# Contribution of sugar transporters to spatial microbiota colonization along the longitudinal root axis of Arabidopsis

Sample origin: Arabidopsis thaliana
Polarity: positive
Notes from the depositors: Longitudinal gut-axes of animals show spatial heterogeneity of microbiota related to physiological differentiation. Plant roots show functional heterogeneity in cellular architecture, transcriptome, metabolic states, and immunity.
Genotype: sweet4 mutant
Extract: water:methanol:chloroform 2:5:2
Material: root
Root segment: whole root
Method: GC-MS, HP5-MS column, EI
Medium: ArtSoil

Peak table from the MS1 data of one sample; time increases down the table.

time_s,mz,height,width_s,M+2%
576,102.0,1.5e4,2,-
576,144.0,1.2e4,2,-
576,158.1,1.0e4,2,-
576,118.0,1.0e4,2,-
576,70.0,1.0e4,2,-
576,89.0,9.5e3,2,-
576,86.0,9.2e3,2,-
576,88.0,8.2e3,2,-
576,135.0,8.1e3,2,-
576,175.0,6.7e3,2,-
576,87.0,6.2e3,2,-
576,71.1,6.2e3,2,-
576,85.0,6.1e3,2,-
576,173.1,5.5e3,2,-
576,142.0,5.5e3,1,-
576,129.0,5.4e3,2,-
576,61.0,5.4e3,2,-
576,84.0,5.0e3,2,-
576,162.0,4.8e3,1,-
576,128.0,4.3e3,2,-
576,98.0,3.3e3,2,-
576,176.0,3.3e3,1,-
576,291.1,3.2e3,1,-
576,202.1,6.5e3,2,-
576,231.0,4.9e3,1,-
576,113.1,4.8e3,2,-
576,262.0,4.8e3,1,-
579,230.1,6.7e3,1,19
580,129.0,3.7e3,2,-
583,243.0,3.1e3,2,15
583,215.1,3.0e3,1,-
583,202.0,4.6e3,1,-
583,100.0,3.7e3,2,-
586,247.0,3.3e3,2,-
586,117.0,6.1e3,2,-
588,240.1,7.0e3,1,12
589,245.1,4.3e3,1,-
589,101.0,2.8e3,2,-
589,306.1,2.3e4,2,17
589,234.1,1.3e4,2,10
589,233.1,1.2e4,2,-
589,143.1,1.2e4,2,-
589,116.0,7.9e3,1,-
589,133.0,6.4e3,2,-
589,221.0,4.9e3,2,18
589,203.1,4.3e3,2,-
589,217.1,3.8e3,2,-
589,144.1,3.1e3,2,-
590,145.1,1.0e4,2,-
590,111.1,4.7e3,1,-
590,201.1,2.3e4,1,-
593,171.0,3.5e3,5,-
594,149.0,2.4e4,2,5
594,216.1,5.9e3,2,-
594,248.1,5.3e3,1,-
594,144.0,4.6e3,2,-
594,61.0,3.8e3,2,-
594,177.0,3.4e3,2,-
594,187.0,3.3e3,2,-
594,223.1,3.1e3,2,-
594,175.0,3.0e3,2,-
594,132.0,2.7e4,2,-
594,204.1,2.3e4,1,-
594,102.1,2.3e4,1,-
594,294.1,2.1e4,1,5
594,114.0,1.9e4,2,-
594,230.1,1.8e4,1,-
594,191.1,1.7e4,1,9
594,72.1,1.6e4,2,-
594,103.0,1.4e4,2,18
594,86.1,1.3e4,2,-
594,115.0,1.2e4,2,-
594,159.1,1.1e4,2,-
594,186.1,9.9e3,2,-
594,172.0,9.6e3,2,-
594,146.1,9.6e3,1,-
594,174.1,9.1e3,2,-
594,160.1,8.8e3,2,-
594,116.1,7.8e3,2,-
594,205.1,7.5e3,1,-
594,188.0,6.9e3,2,-
594,231.1,6.8e3,2,-
594,158.0,6.4e3,2,-
594,276.1,5.9e3,2,-
594,135.0,5.5e3,2,-
594,163.0,5.2e3,2,-
594,176.0,4.7e3,2,-
594,189.0,4.2e3,2,-
594,190.0,4.2e3,2,-
594,156.1,3.9e3,2,-
594,232.1,3.3e3,2,-
594,84.1,1.4e4,2,-
594,87.0,1.1e4,2,-
594,173.0,3.4e3,2,-
594,198.2,1.1e4,1,16
594,98.1,1.0e4,2,-
594,113.1,1.0e4,2,-
594,126.1,8.6e3,2,-
594,112.1,8.5e3,2,-
594,155.1,4.3e3,2,-
594,154.1,3.8e3,2,-
594,82.1,3.2e3,2,-
595,99.1,1.7e4,2,-
595,70.1,1.3e4,2,-
595,83.1,8.5e3,2,-
595,97.0,6.8e3,2,-
595,141.1,6.6e3,2,-
595,140.1,4.9e3,2,-
595,89.0,4.4e3,2,-
595,157.0,3.9e3,2,-
595,228.1,6.2e3,2,-
596,142.1,4.6e3,2,-
597,174.1,9.3e3,2,-
597,116.0,3.1e3,2,-
599,181.1,3.8e3,2,-
599,283.1,6.8e3,2,16
599,337.1,4.0e3,2,30
599,156.1,3.5e3,2,-
599,153.0,2.7e3,2,-
600,261.1,1.1e4,1,12
600,281.0,1.0e4,2,-
600,158.1,6.6e3,2,-
600,129.0,4.3e3,2,-
600,282.0,4.1e3,1,-
600,97.0,3.9e3,2,-
600,204.0,3.3e3,2,-
600,233.1,3.2e3,1,13
600,186.0,3.0e3,2,-
600,116.0,2.9e3,2,-
600,267.0,7.5e3,1,19
600,191.0,7.4e3,2,13
600,355.1,6.7e3,2,25
600,443.2,4.0e3,1,-
600,239.1,3.5e3,2,-
600,254.1,3.2e3,2,-
602,72.1,1.0e4,2,-
602,128.1,4.7e3,2,-
602,201.1,2.7e4,2,7
602,145.1,1.3e4,2,-
602,114.1,6.4e3,2,-
602,111.1,4.3e3,2,-
603,174.1,2.8e3,2,-
603,139.1,2.8e3,2,-
604,220.1,1.1e4,1,-
604,154.1,6.1e3,2,-
605,221.0,3.0e3,2,-
605,104.0,7.3e3,2,-
605,129.1,7.1e3,2,-
605,141.1,4.2e3,2,-
605,159.1,4.0e3,2,-
605,143.1,6.0e3,2,-
605,61.0,4.5e3,2,-
606,217.1,3.8e3,2,-
609,270.1,3.3e3,1,9
609,129.0,2.8e3,2,-
609,103.0,1.1e4,2,-
609,219.1,6.5e3,1,-
609,85.1,3.7e3,3,-
610,114.1,4.8e3,2,-
610,143.0,2.8e3,2,-
612,83.0,2.8e3,2,-
612,373.1,1.7e4,2,19
612,299.0,2.8e3,2,20
613,61.0,3.4e3,2,-
613,129.1,3.3e3,2,-
613,117.0,2.6e4,2,-
613,116.1,2.3e4,2,-
613,144.0,5.2e3,2,-
613,202.0,5.2e3,1,-
613,128.0,2.8e3,2,-
613,245.0,1.4e4,2,9
613,234.1,7.2e3,1,10
613,100.0,5.7e3,3,-
613,146.0,5.2e3,2,-
613,220.0,4.4e3,2,-
613,118.0,4.4e3,2,-
613,159.0,4.3e3,1,-
613,70.0,4.1e3,2,-
613,262.0,3.8e3,2,13
614,102.0,3.5e3,3,-
615,218.1,8.9e3,2,-
616,228.1,3.9e3,2,8
617,189.0,2.7e3,2,-
617,290.1,9.7e3,2,13
617,100.0,4.8e3,2,-
617,86.0,4.8e3,2,-
618,146.1,2.9e3,3,-
619,129.0,2.8e3,2,-
622,142.1,3.6e3,2,-
623,129.1,3.2e3,2,-
623,218.1,1.2e4,1,10
623,159.0,3.3e3,2,-
626,257.0,4.9e3,2,-
627,142.0,4.7e3,2,-
628,258.1,3.6e3,1,10
628,174.0,3.3e3,2,-
629,156.0,3.4e3,2,-
630,117.0,6.9e3,3,-
631,132.0,3.1e3,3,-
631,229.1,7.7e3,2,14
632,218.1,7.7e3,2,-
632,142.0,3.7e3,2,-
633,71.1,6.0e3,3,-
633,85.1,5.1e3,3,-
634,224.0,1.1e4,1,-
634,283.1,6.1e3,2,13
635,337.1,3.4e3,2,12
635,129.1,6.8e3,2,-
635,157.1,5.0e3,2,-
636,252.0,1.0e4,2,12
636,209.0,3.3e3,2,-
636,211.0,3.0e3,2,-
636,98.1,3.8e3,2,-
636,100.0,3.0e3,3,-
636,128.1,6.7e3,2,-
636,115.0,4.1e3,2,-
636,141.0,3.3e3,2,-
636,243.1,4.3e3,1,13
637,146.1,3.6e3,2,-
639,350.1,2.9e3,2,-
640,142.0,2.7e3,2,-
643,255.0,8.2e3,1,16
643,72.1,2.3e4,2,-
643,70.0,3.3e3,2,-
644,299.0,3.5e3,2,20
644,211.0,2.8e3,2,13
646,172.0,4.3e3,2,-
646,103.0,7.8e3,2,-
646,191.0,4.0e3,2,-
646,139.0,3.8e3,2,-
647,173.0,5.1e3,2,-
647,229.1,3.6e3,2,-
647,179.0,1.3e4,2,11
647,136.0,4.2e3,2,-
647,227.0,3.2e3,1,-
648,211.0,1.5e4,1,11
648,253.0,5.0e3,2,-
648,243.0,2.9e3,1,-
649,142.0,5.8e3,2,-
649,206.1,4.6e3,1,-
649,283.1,3.1e3,2,22
652,262.1,5.7e3,2,-
652,173.0,5.0e3,2,-
652,172.0,3.5e3,2,-
653,326.9,1.7e4,2,23
653,415.0,1.5e4,2,29
653,503.1,1.1e4,2,-
653,399.0,6.4e3,2,25
653,504.1,5.9e3,2,-
654,341.0,1.1e4,2,22
654,505.1,4.2e3,2,13
654,271.1,6.3e3,2,12
654,98.0,4.9e3,2,-
655,85.1,7.8e3,3,-
655,99.0,6.1e3,3,-
655,70.0,4.4e3,3,-
655,71.1,1.0e4,3,-
655,113.1,3.3e3,3,-
655,143.0,1.9e4,2,18
655,134.0,1.8e4,2,-
655,72.1,1.7e4,2,-
655,116.0,7.7e3,2,-
655,203.0,7.4e3,2,-
655,207.0,5.8e3,4,-
655,132.1,5.6e3,2,-
655,204.0,4.8e3,2,-
655,151.0,3.8e3,2,-
655,163.0,3.1e3,2,-
655,350.1,3.1e3,2,19
655,105.0,3.0e3,2,-
655,155.0,2.7e3,3,-
656,131.0,2.8e4,2,-
656,306.1,2.2e4,2,-
656,319.1,1.9e4,2,17
656,221.1,1.7e4,2,14
656,305.1,1.2e4,2,-
656,129.0,8.0e3,4,-
656,135.0,7.4e3,2,-
656,115.0,5.4e3,2,-
656,205.0,3.8e3,2,-
656,260.0,3.7e3,2,19
656,61.0,3.7e3,2,-
657,84.0,6.3e3,3,-
657,209.0,3.2e3,2,-
658,243.0,2.7e3,2,-
660,99.1,4.4e3,4,-
660,97.1,5.0e3,3,-
661,174.1,2.0e4,4,9
661,146.0,4.0e3,2,-
661,86.0,3.4e3,4,-
662,116.1,2.5e4,2,-
662,201.0,4.2e3,2,17
662,115.1,2.7e4,2,-
662,100.0,2.2e4,2,-
662,128.0,1.5e4,2,-
662,103.0,1.0e4,2,-
662,161.1,8.9e3,2,10
662,101.0,8.6e3,2,-
662,129.0,5.0e3,2,-
662,88.0,3.2e3,2,-
662,111.0,3.9e3,2,-
663,87.0,3.8e3,4,-
664,221.0,4.5e3,2,16
666,87.0,4.7e3,2,-
666,82.1,2.9e3,2,-
667,231.1,2.1e4,2,11
667,125.1,1.9e4,2,-
667,127.1,1.8e4,2,-
667,111.1,1.8e4,2,-
667,129.0,1.5e4,2,-
667,217.1,1.5e4,2,-
667,109.1,1.1e4,2,-
667,96.1,8.8e3,2,-
667,72.0,8.6e3,2,-
667,113.1,7.1e3,2,-
667,173.1,6.4e3,2,-
667,201.1,6.4e3,2,13
667,70.0,6.0e3,2,-
667,71.0,5.8e3,2,-
667,121.0,5.6e3,2,-
667,95.1,5.0e3,2,-
667,185.0,4.0e3,2,-
667,172.0,3.3e3,2,-
667,137.1,2.8e3,2,-
667,81.0,2.8e3,2,-
667,213.1,1.9e4,2,-
667,229.1,1.2e4,2,-
667,132.0,7.8e3,2,-
667,214.1,6.3e3,2,-
667,116.0,4.9e3,2,-
667,115.0,3.4e3,4,-
667,61.0,3.3e3,2,-
667,101.0,3.4e3,2,-
668,191.1,9.2e3,2,14
669,174.1,2.3e4,2,-
669,175.1,5.2e3,2,-
669,146.1,3.6e3,1,-
669,142.1,6.8e3,2,-
669,102.0,2.7e3,2,-
669,267.0,4.0e3,2,-
670,369.1,3.2e3,2,-
670,349.1,2.9e3,2,-
670,205.1,4.8e3,2,-
670,217.1,8.2e3,2,-
671,221.0,3.8e3,2,-
672,170.1,3.0e3,2,-
674,129.0,8.0e3,5,-
674,250.1,6.8e3,2,14
674,293.1,1.1e4,2,-
674,317.1,3.1e3,2,-
674,348.2,6.0e3,2,-
675,70.0,1.2e4,2,-
675,221.1,7.0e3,2,-
675,160.0,6.1e3,3,-
675,191.0,5.1e3,2,-
675,114.0,4.1e3,4,-
675,246.0,3.6e3,2,-
675,294.1,3.4e3,2,-
675,216.1,2.7e4,2,-
675,334.1,1.8e4,2,16
675,292.1,1.8e4,2,-
675,189.1,1.8e4,2,-
675,163.1,1.4e4,2,13
675,142.1,1.3e4,2,-
675,172.1,1.1e4,2,-
675,349.2,1.1e4,2,16
675,132.0,1.1e4,3,-
675,190.1,1.1e4,2,-
675,244.1,9.8e3,2,-
675,245.1,9.6e3,2,-
675,115.0,9.2e3,3,-
675,103.0,9.2e3,4,-
675,205.1,7.0e3,2,-
675,143.0,6.3e3,3,-
675,99.0,5.3e3,3,-
675,144.0,5.2e3,2,-
675,200.0,2.7e3,2,-
675,98.1,5.3e3,3,-
675,262.1,3.0e3,2,-
675,135.0,4.6e3,4,-
675,72.1,1.7e4,3,-
675,215.0,2.9e3,3,-
676,66.0,1.2e4,3,-
676,214.0,9.6e3,2,-
676,121.5,2.4e4,2,-
676,140.0,1.8e4,2,-
676,154.0,1.1e4,2,-
676,228.1,8.6e3,2,-
676,86.0,8.0e3,3,-
676,112.0,7.8e3,2,-
676,273.1,7.4e3,2,-
676,141.0,5.4e3,3,-
676,107.6,4.9e3,2,-
676,229.1,3.3e3,1,-
676,93.8,6.2e3,3,-
676,67.0,5.9e3,2,-
676,71.0,4.7e3,4,-
676,80.0,3.8e3,3,-
676,170.0,3.2e3,4,-
676,105.0,2.9e3,5,-
